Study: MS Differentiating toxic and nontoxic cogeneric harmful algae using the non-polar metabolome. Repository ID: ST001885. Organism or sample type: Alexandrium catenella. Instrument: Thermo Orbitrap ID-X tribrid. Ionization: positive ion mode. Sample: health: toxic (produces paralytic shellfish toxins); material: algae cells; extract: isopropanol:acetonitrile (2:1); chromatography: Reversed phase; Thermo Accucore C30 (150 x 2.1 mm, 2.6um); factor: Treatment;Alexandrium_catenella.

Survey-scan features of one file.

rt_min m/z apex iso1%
2.31 524.416 4.4e5 -
2.32 1456.937 2.6e6 82
2.32 840.539 1.9e6 42
2.32 1473.963 1.7e6 95
2.32 820.557 9.2e5 43
2.32 289.274 8.8e5 -
2.32 501.811 7.9e5 65
2.32 559.388 7.8e5 51
2.32 860.588 6.0e5 -
2.32 502.810 5.8e5 90
2.32 387.311 5.8e5 29
2.32 599.410 4.7e5 -
2.32 422.348 4.6e5 -
2.32 920.589 4.6e5 55
2.32 540.387 4.5e5 -
2.32 742.421 4.5e5 43
2.32 832.536 4.3e5 43
2.32 450.379 4.3e5 -
2.32 506.849 4.2e5 54
2.33 804.562 2.2e6 56
2.33 427.303 1.6e6 25
2.33 846.573 1.4e6 -
2.33 864.620 1.0e6 52
2.33 838.547 6.7e5 61
2.33 836.552 5.6e5 56
2.33 936.583 5.5e5 34
2.33 872.589 5.1e5 -
2.33 1439.910 4.8e5 82
2.33 803.550 4.7e5 -
2.33 354.337 4.6e5 38
2.33 1038.751 4.3e5 37
2.33 515.362 4.3e5 -
2.33 550.406 4.1e5 -
2.34 882.525 1.5e6 46
2.34 629.347 1.0e6 47
2.34 443.352 1.0e6 -
2.34 478.389 7.2e5 -
2.34 624.447 6.6e5 39
2.34 862.604 5.9e5 -
2.34 537.375 5.7e5 -
2.34 734.463 4.7e5 -
2.34 924.639 4.6e5 -
2.35 506.420 9.7e5 32
2.35 589.429 9.0e5 39
2.35 400.426 6.6e5 -
2.35 880.612 6.4e5 53
2.35 548.467 6.0e5 45
2.35 968.665 5.0e5 69
2.35 994.725 4.4e5 67
2.35 734.521 4.2e5 -
2.36 910.640 1.5e6 53
2.36 846.609 1.0e6 -
2.36 950.698 9.3e5 -
2.36 568.478 5.2e5 -
2.36 546.406 4.8e5 -
2.37 906.672 1.3e6 50
2.37 1260.011 9.6e5 -
2.37 923.636 5.4e5 -
2.38 980.719 2.9e6 59
2.38 862.646 2.4e6 32
2.38 1775.216 1.3e6 115
2.38 524.452 1.1e6 -
2.38 952.687 1.1e6 65
2.38 917.554 8.4e5 65
2.38 720.505 8.0e5 47
2.38 836.586 7.4e5 27
2.38 938.672 6.1e5 82
2.38 878.615 5.1e5 73
2.39 818.620 2.3e6 38
2.39 545.403 1.7e6 -
2.39 807.556 1.7e6 42
2.39 825.567 1.6e6 60
2.39 861.588 1.5e6 51
2.39 843.577 1.5e6 45
2.39 1010.656 1.5e6 75
2.39 850.604 1.2e6 63
2.39 847.576 7.9e5 -
2.39 480.426 7.8e5 -
2.39 1239.844 7.1e5 67
2.39 792.560 6.3e5 36
2.39 879.600 4.8e5 -
2.39 849.476 4.4e5 63
2.39 1234.888 4.1e5 -
2.39 844.521 1.2e6 42
2.39 1015.612 7.2e5 65
2.39 340.394 7.1e5 -
2.39 831.466 6.6e5 62
2.39 826.511 4.8e5 59
2.39 748.534 4.6e5 34
2.40 713.511 3.2e6 45
2.40 708.543 2.9e6 -
2.40 685.577 2.3e6 -
2.40 703.588 2.0e6 -
2.40 815.527 1.9e6 -
2.40 374.307 1.7e6 18
2.40 683.543 1.2e6 31
2.40 920.586 1.1e6 56
2.40 798.573 1.1e6 57
2.40 848.588 1.1e6 80
2.40 533.255 9.0e5 -
